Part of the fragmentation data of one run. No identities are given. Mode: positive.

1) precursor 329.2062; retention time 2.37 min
89.0589, 98; 90.0617, 6; 133.0849, 100; 134.0866, 5; 177.1115, 39; 178.1150, 5; 221.1386, 7; 239.1488, 9; 240.1535, 2; 283.1725, 8; 327.2002, 95; 329.2072, 3

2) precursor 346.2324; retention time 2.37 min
89.0592, 44; 90.0611, 2; 133.0857, 41; 134.0877, 5; 177.1122, 15; 221.1395, 4; 239.1474, 3; 283.1772, 3; 327.2012, 100; 328.2038, 27; 329.2073, 4; 344.2294, 4

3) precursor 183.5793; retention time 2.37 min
97.9694, 32; 98.9709, 5; 100.9929, 8; 113.9636, 13; 115.9775, 8; 126.0428, 6; 131.9743, 7; 139.0510, 37; 141.9568, 9; 145.0187, 15; 146.9727, 4; 148.0579, 20; 152.0524, 7; 159.9673, 20; 160.0565, 6; 161.0112, 5; 161.0632, 100; 163.0285, 21; 164.0286, 5; 164.0673, 6; 165.9827, 7; 167.0443, 5

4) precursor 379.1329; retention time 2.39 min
143.0053, 5; 145.0180, 3; 159.0348, 6; 175.0504, 3; 190.0516, 4; 207.0524, 10; 225.0605, 3; 233.0708, 5; 247.0265, 3; 251.0823, 3; 258.9491, 4; 277.0921, 9; 293.0670, 5; 305.8551, 4; 319.1307, 4; 322.1154, 3; 325.1223, 3; 334.3714, 5; 337.0943, 5; 354.8876, 4; 377.1430, 51; 379.1324, 100

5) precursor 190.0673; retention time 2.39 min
126.0445, 6; 130.0490, 4; 139.0510, 5; 145.0162, 6; 159.0502, 4; 161.0223, 4; 161.0635, 21; 163.0254, 4; 163.0612, 3; 167.9734, 4; 171.1192, 3; 181.0335, 4; 190.0679, 100

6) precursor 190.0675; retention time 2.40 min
90.0636, 3; 117.0420, 5; 126.0481, 8; 127.9527, 4; 138.0392, 6; 139.0518, 17; 143.1139, 4; 148.0538, 19; 152.0608, 6; 161.0644, 43; 163.0364, 5; 166.9478, 3; 168.0558, 10; 170.0132, 3; 190.0671, 100

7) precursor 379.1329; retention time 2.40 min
159.0298, 8; 163.0214, 6; 187.0333, 3; 189.0374, 5; 190.0485, 4; 199.0329, 6; 207.0479, 10; 225.0960, 4; 247.0797, 4; 251.0824, 15; 291.1121, 12; 296.0278, 4; 319.1361, 20; 320.1459, 6; 335.1433, 7; 337.2134, 6; 351.2080, 4; 365.0480, 5; 372.1531, 4; 377.1407, 88; 377.2200, 5; 379.1322, 100

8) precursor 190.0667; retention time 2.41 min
125.9629, 5; 126.0420, 7; 126.9613, 4; 137.0339, 5; 139.0504, 18; 143.0016, 5; 146.0483, 6; 153.1337, 8; 153.2019, 5; 161.0676, 19; 184.9533, 5; 190.0690, 100

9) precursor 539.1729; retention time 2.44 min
196.0190, 6; 214.8868, 6; 218.9647, 9; 285.0807, 6; 317.1857, 6; 332.0139, 8; 336.1270, 10; 371.1563, 7; 375.1986, 10; 403.9229, 7; 410.7896, 6; 419.2294, 10; 435.8038, 6; 442.0740, 6; 445.0531, 7; 446.2040, 7; 447.3716, 6; 462.5564, 11; 479.1690, 6; 494.8259, 8; 502.7799, 7; 539.1735, 100

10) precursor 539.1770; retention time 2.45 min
107.0204, 9; 192.0562, 9; 212.0483, 12; 305.0709, 10; 318.9380, 9; 339.2321, 12; 372.3653, 9; 374.7918, 9; 378.1481, 8; 380.0642, 8; 419.2267, 11; 420.2341, 15; 439.2419, 9; 451.1241, 9; 460.3776, 14; 464.9007, 8; 466.6893, 9; 474.8770, 9; 490.7919, 9; 505.0854, 11; 520.1926, 10; 539.1724, 100

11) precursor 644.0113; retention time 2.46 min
145.1011, 9; 153.0888, 10; 177.9944, 8; 228.0216, 8; 274.9222, 9; 287.1574, 11; 316.8086, 9; 357.0670, 10; 371.0513, 9; 374.1901, 10; 383.1122, 18; 405.3818, 10; 414.8215, 11; 437.7847, 9; 518.0112, 9; 555.5991, 15; 562.3699, 12; 563.0139, 14; 601.3456, 12; 622.0225, 10; 640.9938, 21; 644.0103, 100

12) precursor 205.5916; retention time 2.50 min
100.9883, 12; 101.0055, 3; 113.9642, 4; 117.0371, 5; 131.0059, 3; 139.0502, 13; 145.0130, 15; 146.0221, 6; 148.0425, 3; 156.0139, 4; 157.0165, 4; 161.0653, 56; 162.0683, 5; 163.0265, 11; 164.8016, 6; 171.9767, 6; 174.0745, 12; 181.0385, 12; 183.0780, 100; 187.0273, 4; 189.0404, 11; 189.9993, 6

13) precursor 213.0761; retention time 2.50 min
125.0244, 23; 125.9844, 8; 129.9659, 9; 131.9410, 7; 135.0770, 8; 138.0309, 18; 147.0357, 25; 150.9715, 6; 151.0541, 7; 160.0434, 13; 160.9875, 8; 161.0464, 12; 169.0184, 11; 188.0233, 11; 191.0588, 12; 195.0205, 11; 196.1249, 7; 205.0220, 9; 206.0128, 7; 207.0119, 18; 207.0374, 7; 213.0767, 100

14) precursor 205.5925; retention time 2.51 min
117.0407, 8; 119.0020, 10; 126.0418, 6; 130.9849, 6; 139.0501, 18; 143.0053, 7; 145.0173, 13; 146.9447, 5; 152.0550, 6; 161.0646, 100; 163.0284, 6; 164.0286, 11; 174.0744, 12; 177.0545, 5; 179.0202, 6; 181.0330, 6; 182.0165, 7; 182.8253, 8; 183.0784, 78; 189.0464, 30; 189.1711, 8; 195.0545, 6

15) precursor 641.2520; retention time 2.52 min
89.0588, 19; 133.0854, 21; 134.0904, 4; 156.0108, 14; 177.1123, 17; 178.1156, 2; 271.0305, 15; 283.1756, 3; 327.2059, 3; 371.2270, 100; 372.2302, 19

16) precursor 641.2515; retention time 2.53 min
89.0583, 23; 133.0861, 19; 156.0116, 14; 177.1104, 9; 271.0319, 22; 273.0438, 2; 344.9976, 3; 363.0099, 2; 371.1632, 3; 371.2271, 100; 371.6812, 2; 372.2318, 17

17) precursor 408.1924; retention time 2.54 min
349.1834, 53; 350.1838, 9; 408.1930, 100

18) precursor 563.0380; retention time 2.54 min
156.0082, 4; 157.0150, 3; 211.1272, 3; 232.0001, 2; 271.0323, 7; 289.0284, 2; 290.9323, 2; 292.9725, 4; 293.0131, 100; 294.0177, 12; 295.0088, 8; 310.9996, 2; 481.2627, 13; 482.2739, 3; 525.0388, 2

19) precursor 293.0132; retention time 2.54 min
115.0506, 9; 131.0893, 11; 184.0766, 10; 193.1089, 7; 196.9940, 9; 235.9813, 7; 241.0295, 10; 248.1712, 9; 291.1032, 6; 293.0132, 100

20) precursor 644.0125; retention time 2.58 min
83.0487, 9; 95.0487, 10; 250.1071, 9; 286.9601, 12; 347.0169, 15; 375.0194, 9; 434.9882, 8; 454.4225, 11; 478.6615, 17; 520.1760, 12; 537.0584, 12; 544.6820, 9; 544.9066, 13; 573.4456, 10; 594.4509, 14; 602.0134, 18; 603.0318, 8; 632.6842, 12; 640.9952, 20; 641.2327, 9; 642.2482, 11; 644.0137, 100

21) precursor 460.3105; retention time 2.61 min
133.0821, 10; 135.1033, 5; 136.9773, 8; 140.9973, 4; 149.0370, 6; 163.0406, 6; 175.0955, 4; 293.9866, 4; 309.1307, 5; 327.2292, 8; 350.1060, 7; 363.1611, 7; 395.4740, 5; 414.3140, 4; 415.2575, 15; 416.2480, 4; 431.9069, 4; 443.1276, 4; 457.9970, 6; 458.1230, 4; 458.2128, 5; 460.3150, 100

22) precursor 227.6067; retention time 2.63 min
95.0248, 5; 96.0347, 5; 117.0335, 6; 126.0449, 12; 139.0497, 11; 145.0181, 19; 146.0264, 5; 159.8002, 5; 161.0661, 36; 163.0267, 17; 163.9412, 4; 174.0751, 9; 181.0396, 5; 183.0783, 58; 189.0419, 23; 190.0553, 5; 205.0906, 100; 207.0538, 26; 208.0609, 9; 209.8736, 5; 215.0605, 5; 225.0630, 5

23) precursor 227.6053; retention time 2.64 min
98.9759, 8; 105.0700, 9; 113.0358, 9; 117.9312, 10; 139.0428, 9; 145.0161, 23; 148.0551, 8; 152.0611, 19; 161.0642, 100; 163.0273, 23; 174.0759, 17; 181.8846, 11; 183.0767, 59; 184.0792, 9; 189.0439, 9; 196.0867, 21; 200.0939, 8; 205.0912, 73; 207.0520, 29; 209.0584, 11; 215.0585, 8; 226.0867, 12

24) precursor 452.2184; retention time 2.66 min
393.2086, 59; 394.2127, 11; 452.2189, 100

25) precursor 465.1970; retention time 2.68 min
177.1070, 1; 242.9345, 1; 264.8444, 1; 281.1215, 1; 349.1893, 2; 363.1777, 2; 371.7837, 1; 375.9478, 1; 380.0194, 1; 384.1052, 1; 387.8815, 1; 407.1884, 11; 408.1882, 3; 412.0315, 2; 414.0569, 1; 415.0869, 1; 419.1826, 1; 437.1323, 1; 445.2366, 1; 462.2900, 1; 463.3236, 1; 465.1946, 100

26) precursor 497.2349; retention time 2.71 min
129.1018, 1; 149.0200, 2; 176.1503, 1; 195.0629, 1; 212.0748, 1; 215.1010, 1; 218.8916, 2; 223.1358, 1; 267.1006, 2; 364.1596, 2; 385.8071, 1; 388.7509, 3; 393.1989, 1; 410.9155, 2; 437.2577, 1; 451.0854, 1; 464.1638, 1; 477.5489, 1; 488.7928, 1; 495.1700, 3; 495.2440, 27; 497.2372, 100

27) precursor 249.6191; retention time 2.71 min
104.1015, 5; 121.0973, 4; 124.9919, 10; 132.0617, 5; 139.0502, 11; 145.0166, 18; 152.0612, 7; 155.0667, 6; 161.0629, 21; 163.0288, 9; 174.0762, 9; 183.0759, 26; 185.0708, 8; 189.0425, 21; 196.0872, 11; 205.0908, 24; 207.0517, 40; 211.0260, 5; 225.0629, 6; 227.1048, 100; 228.1047, 6; 233.0694, 43

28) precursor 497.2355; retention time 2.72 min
137.0228, 1; 161.0101, 1; 185.0076, 1; 214.9214, 1; 224.9943, 1; 256.9741, 1; 290.1665, 1; 303.1111, 1; 324.3819, 1; 339.2115, 1; 364.9946, 1; 380.8606, 1; 410.1185, 1; 419.2172, 1; 425.0118, 1; 480.0724, 1; 483.5380, 1; 483.5733, 1; 491.5828, 1; 495.1917, 1; 495.2444, 15; 497.2351, 100

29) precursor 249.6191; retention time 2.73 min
138.0395, 4; 139.0498, 8; 145.0170, 25; 146.0224, 5; 161.0645, 36; 163.0294, 31; 174.0711, 11; 181.0379, 10; 183.0778, 14; 184.0774, 4; 189.0436, 14; 191.0517, 4; 196.0867, 17; 205.0909, 46; 206.0873, 5; 207.0526, 38; 214.1117, 4; 218.0977, 6; 227.1042, 100; 228.1069, 7; 231.2074, 4; 233.0707, 53

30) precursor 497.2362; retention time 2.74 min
437.2355, 11; 495.2408, 100; 497.2344, 30

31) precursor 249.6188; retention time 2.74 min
139.0518, 19; 142.1196, 18; 145.0171, 39; 161.0637, 30; 163.0267, 18; 174.0751, 11; 181.0360, 13; 183.0761, 38; 184.0779, 10; 189.0405, 26; 196.0849, 34; 205.0408, 10; 205.0919, 29; 206.0700, 11; 207.0550, 50; 218.1011, 19; 223.0468, 11; 227.1054, 100; 228.1034, 12; 233.0679, 39; 233.8714, 10; 240.1124, 12

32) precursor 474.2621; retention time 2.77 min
87.0428, 19; 89.0588, 74; 90.0634, 5; 103.0377, 58; 104.0416, 5; 131.0682, 13; 133.0844, 83; 134.0913, 6; 147.0616, 8; 175.0972, 7; 177.1114, 61; 178.1185, 4; 191.0887, 19; 221.1391, 7; 235.1176, 7; 279.1479, 5; 353.2109, 5; 371.2242, 8; 427.2645, 5; 459.2788, 100; 460.2714, 13; 474.2656, 17

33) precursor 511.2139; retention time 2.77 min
319.3602, 2; 393.2056, 5; 451.2158, 15; 452.2185, 4; 509.2213, 100; 511.2197, 18

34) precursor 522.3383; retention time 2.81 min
87.0434, 5; 89.0589, 53; 131.0697, 2; 133.0851, 52; 134.0876, 3; 175.0963, 2; 177.1115, 21; 178.1172, 3; 221.1380, 8; 265.1664, 5; 309.1895, 3; 415.2565, 2; 459.2810, 4; 503.3062, 100; 504.3078, 24; 505.3092, 5; 520.3325, 87; 522.3379, 5

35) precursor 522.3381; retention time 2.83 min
87.0432, 4; 89.0593, 46; 90.0624, 2; 131.0708, 2; 133.0854, 48; 134.0884, 3; 175.0966, 2; 177.1115, 19; 178.1148, 2; 221.1371, 7; 265.1628, 4; 309.1921, 3; 415.2518, 2; 459.2817, 3; 503.3067, 100; 504.3095, 24; 505.3117, 4; 520.3327, 79; 522.3374, 5

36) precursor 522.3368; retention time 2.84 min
87.0442, 3; 89.0589, 52; 90.0626, 5; 107.0693, 2; 131.0686, 4; 133.0853, 50; 134.0884, 3; 177.1116, 27; 178.1120, 2; 221.1359, 9; 265.1650, 4; 309.1914, 4; 415.2534, 3; 459.2730, 3; 503.3066, 100; 504.3094, 21; 505.3136, 6; 520.3330, 90; 522.3422, 4

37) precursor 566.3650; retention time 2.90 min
87.0434, 2; 89.0592, 34; 90.0627, 2; 131.0694, 2; 133.0852, 36; 134.0896, 3; 177.1120, 16; 221.1375, 5; 265.1657, 3; 547.3332, 60; 548.3358, 16; 549.3352, 3; 564.3586, 100; 566.3638, 6

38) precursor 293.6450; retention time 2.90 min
127.0063, 8; 145.0166, 23; 161.0656, 9; 163.0252, 15; 174.0703, 19; 183.0761, 10; 189.0414, 37; 196.0850, 18; 205.0944, 20; 207.0548, 42; 218.1018, 11; 227.1058, 21; 233.0702, 42; 240.1141, 10; 241.1098, 11; 249.1184, 37; 251.0790, 29; 252.0936, 9; 259.0824, 11; 263.1301, 8; 271.1288, 100; 277.0943, 40

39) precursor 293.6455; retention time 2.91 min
100.9929, 13; 145.0171, 33; 149.0556, 9; 152.0601, 34; 161.0634, 28; 163.0279, 30; 174.0735, 19; 175.0970, 11; 183.0806, 11; 189.0440, 37; 196.0852, 29; 205.0892, 11; 207.0546, 33; 218.0974, 46; 227.1066, 21; 233.0679, 34; 249.1156, 19; 251.0805, 58; 262.2265, 11; 271.0998, 14; 271.1313, 100; 277.0981, 20

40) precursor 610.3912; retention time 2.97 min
87.0427, 3; 89.0589, 30; 133.0851, 27; 134.0876, 2; 177.1119, 14; 221.1379, 3; 591.3594, 47; 592.3628, 12; 593.3580, 3; 608.3852, 100; 610.3914, 6

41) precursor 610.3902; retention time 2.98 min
89.0589, 28; 133.0853, 33; 177.1116, 12; 221.1386, 3; 353.2188, 2; 591.3591, 45; 592.3636, 12; 593.3710, 3; 608.3853, 100; 610.3920, 6

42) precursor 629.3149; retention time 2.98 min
253.0012, 1; 315.6564, 4; 455.2034, 1; 456.1048, 1; 569.3140, 8; 570.3151, 2; 591.1293, 1; 627.2201, 2; 627.3188, 52; 629.3151, 100

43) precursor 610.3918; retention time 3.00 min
87.0433, 4; 89.0590, 24; 131.0697, 3; 133.0851, 27; 134.0908, 3; 177.1114, 11; 221.1371, 2; 265.1595, 2; 591.3605, 36; 592.3624, 12; 593.3721, 2; 608.3865, 100; 610.3941, 7

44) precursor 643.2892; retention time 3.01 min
136.9204, 10; 163.0222, 5; 372.0212, 7; 408.1491, 6; 429.1675, 6; 452.8062, 6; 521.1694, 5; 526.2997, 6; 536.0282, 5; 547.5475, 5; 581.0529, 7; 583.2908, 7; 590.1470, 8; 591.5135, 5; 601.9910, 6; 602.0209, 8; 602.4882, 7; 629.4100, 7; 632.3134, 6; 634.7342, 7; 641.2989, 28; 643.2967, 100

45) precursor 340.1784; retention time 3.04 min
89.0587, 3; 133.0844, 1; 142.0429, 1; 144.0750, 1; 145.0168, 1; 157.0231, 1; 166.0901, 1; 178.1160, 1; 183.0678, 1; 193.8094, 1; 277.0949, 1; 278.0930, 1; 307.6840, 1; 320.8794, 1; 321.6601, 1; 329.6923, 1; 330.2012, 1; 337.1692, 1; 337.6721, 2; 338.1720, 6; 340.1797, 100

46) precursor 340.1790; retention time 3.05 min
89.0576, 3; 133.0864, 1; 142.0578, 1; 147.0195, 1; 160.0623, 1; 163.0875, 1; 166.0744, 1; 166.0844, 1; 173.9955, 1; 177.1054, 1; 196.8447, 1; 201.0705, 1; 207.0515, 1; 237.0862, 1; 255.0704, 1; 279.0450, 1; 299.1162, 1; 321.1229, 1; 333.8949, 1; 337.1672, 1; 338.1750, 4; 340.1787, 100

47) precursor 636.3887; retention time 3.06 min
87.0427, 6; 89.0590, 97; 90.0616, 4; 131.0696, 5; 133.0853, 100; 134.0896, 6; 175.0984, 9; 177.1120, 52; 178.1158, 4; 219.1178, 3; 221.1373, 25; 265.1661, 13; 309.1917, 15; 327.2018, 4; 353.2158, 8; 397.2486, 3; 415.2619, 4; 441.2732, 4; 485.2972, 3; 529.3354, 3; 591.3597, 7; 636.3914, 45

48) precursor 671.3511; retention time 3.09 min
131.0847, 2; 140.1029, 1; 257.1205, 1; 268.9688, 1; 353.0009, 2; 369.0247, 2; 396.9901, 1; 409.1920, 1; 488.6677, 1; 525.8446, 2; 549.2302, 1; 564.6994, 2; 581.8575, 2; 609.0510, 2; 613.3411, 12; 614.3436, 4; 624.0642, 1; 667.4822, 1; 668.4095, 2; 669.2166, 2; 669.3840, 1; 671.3455, 100

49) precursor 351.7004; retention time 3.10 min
89.0583, 100; 90.0634, 8; 91.0643, 4; 111.0390, 4; 133.0856, 48; 134.0905, 5; 140.9240, 4; 144.0775, 48; 166.0902, 57; 177.1116, 33; 188.1030, 26; 189.1031, 8; 210.1146, 4; 221.1359, 9; 232.1264, 4; 254.1368, 5; 263.1111, 4; 283.1790, 4; 287.1601, 4; 336.1935, 5; 340.7095, 4; 349.1779, 5

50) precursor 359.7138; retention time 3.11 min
89.0584, 100; 133.0846, 79; 134.0863, 9; 144.0761, 23; 145.0156, 11; 166.0900, 46; 177.1138, 17; 188.1010, 49; 189.0431, 13; 196.0834, 11; 207.0552, 13; 210.1178, 21; 221.1368, 23; 222.1417, 10; 232.1292, 13; 233.0716, 22; 240.1077, 9; 277.0946, 15; 321.1184, 9; 337.1695, 24; 337.6700, 11; 351.1997, 55

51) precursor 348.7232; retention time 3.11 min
80.0534, 11; 87.0423, 6; 89.0591, 100; 102.0695, 5; 107.0691, 5; 124.0800, 9; 133.0852, 88; 134.0898, 4; 144.0764, 24; 146.0929, 7; 155.0990, 17; 166.0900, 23; 177.1122, 56; 188.1039, 7; 199.1245, 11; 210.1164, 8; 221.1407, 21; 265.1621, 5; 283.1764, 4; 318.1964, 5; 347.1505, 4; 347.1841, 5

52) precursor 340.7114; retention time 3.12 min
80.0542, 19; 87.0473, 3; 89.0592, 100; 90.0637, 5; 102.0677, 12; 103.0717, 2; 111.0729, 7; 124.0822, 19; 133.0858, 63; 146.0944, 4; 155.0988, 20; 164.1084, 3; 168.1079, 6; 177.1120, 29; 199.1238, 9; 201.1139, 2; 221.1372, 5; 243.1564, 3; 265.1647, 3

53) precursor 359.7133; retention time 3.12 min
89.0589, 100; 133.0855, 67; 144.0767, 22; 166.0904, 55; 177.1109, 41; 188.1014, 47; 189.0457, 13; 207.0535, 14; 210.1158, 27; 218.1019, 18; 221.1404, 11; 232.1312, 23; 233.0654, 17; 249.1125, 10; 251.0820, 16; 254.1447, 12; 315.1544, 12; 321.1237, 20; 329.1689, 11; 337.1663, 21; 337.6699, 16; 351.1999, 35

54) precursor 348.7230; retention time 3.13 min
80.0541, 24; 87.0425, 17; 89.0591, 100; 120.0794, 6; 124.0812, 22; 133.0853, 93; 144.0736, 26; 146.0934, 12; 155.1006, 8; 156.0947, 8; 166.0885, 26; 175.0982, 11; 177.1104, 26; 188.1029, 9; 199.1271, 20; 210.1181, 8; 221.1388, 19; 239.1653, 7; 263.0750, 8; 265.1691, 7; 340.2091, 17; 347.1743, 11

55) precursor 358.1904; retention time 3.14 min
87.0416, 20; 89.0581, 100; 111.0707, 18; 133.0884, 33; 144.0786, 23; 155.0716, 14; 166.0868, 31; 177.1084, 43; 188.1010, 35; 195.0894, 26; 196.0794, 15; 197.1038, 14; 207.0533, 22; 210.1167, 47; 214.9982, 14; 227.0935, 21; 235.1123, 14; 240.1043, 16; 276.1621, 24; 321.1173, 19; 337.1713, 32; 339.2264, 16

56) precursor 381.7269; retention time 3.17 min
87.0421, 13; 89.0590, 100; 133.0872, 57; 144.0750, 48; 166.0891, 66; 177.1104, 20; 188.1007, 62; 189.0424, 9; 207.0563, 7; 210.1136, 20; 221.1384, 14; 232.1304, 25; 233.0676, 11; 254.1497, 9; 265.1609, 9; 276.1554, 10; 277.0940, 15; 351.2004, 7; 359.1812, 18; 362.7208, 9; 373.2110, 46; 373.7174, 11

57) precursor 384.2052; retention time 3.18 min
89.0582, 7; 131.0704, 1; 133.0870, 5; 144.0767, 5; 166.0924, 2; 167.0242, 1; 174.0697, 1; 177.1143, 2; 188.1037, 2; 189.8153, 1; 210.1146, 3; 221.1422, 1; 228.1355, 1; 232.1204, 1; 251.0845, 1; 253.9325, 1; 321.1153, 1; 373.2186, 1; 381.6973, 4; 382.2045, 2; 382.7029, 1; 384.2055, 100

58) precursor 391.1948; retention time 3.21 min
80.0539, 15; 89.0587, 99; 124.0798, 12; 133.0844, 93; 155.1001, 17; 167.0933, 13; 177.1107, 100; 178.1124, 8; 190.1179, 12; 199.1281, 18; 217.1087, 9; 221.1404, 22; 235.0896, 8; 243.1507, 15; 279.1485, 8; 319.6552, 10; 339.7212, 9; 344.2159, 10; 362.2295, 12; 384.2317, 25; 389.1516, 10; 391.1899, 76

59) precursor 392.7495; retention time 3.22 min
80.0552, 7; 89.0588, 100; 124.0811, 8; 133.0858, 76; 134.0907, 6; 144.0768, 40; 146.0916, 5; 155.1020, 26; 166.0887, 30; 177.1111, 68; 188.0996, 18; 190.1178, 7; 199.1245, 26; 210.1180, 8; 221.1388, 37; 222.1444, 7; 239.1429, 5; 243.1514, 11; 265.1618, 9; 309.1978, 6; 384.2369, 10; 391.2006, 18

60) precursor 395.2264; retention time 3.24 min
80.0525, 6; 89.0591, 100; 113.0558, 4; 131.0679, 6; 133.0858, 54; 134.0892, 5; 144.0764, 36; 155.1004, 6; 166.0920, 23; 175.0956, 5; 177.1104, 42; 188.1006, 17; 210.1140, 10; 221.1399, 14; 239.1442, 5; 243.1516, 7; 265.1716, 5; 276.1607, 6; 331.1709, 5; 384.2370, 7; 393.2065, 6; 395.2312, 6

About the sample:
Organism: Homo sapiens
Mass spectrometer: maXis
Study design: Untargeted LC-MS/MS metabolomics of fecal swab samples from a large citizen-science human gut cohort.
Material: feces
Extract: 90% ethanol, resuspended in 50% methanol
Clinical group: unhealthy (not otherwise specified)
Dataset: AmericanGut3K dataset
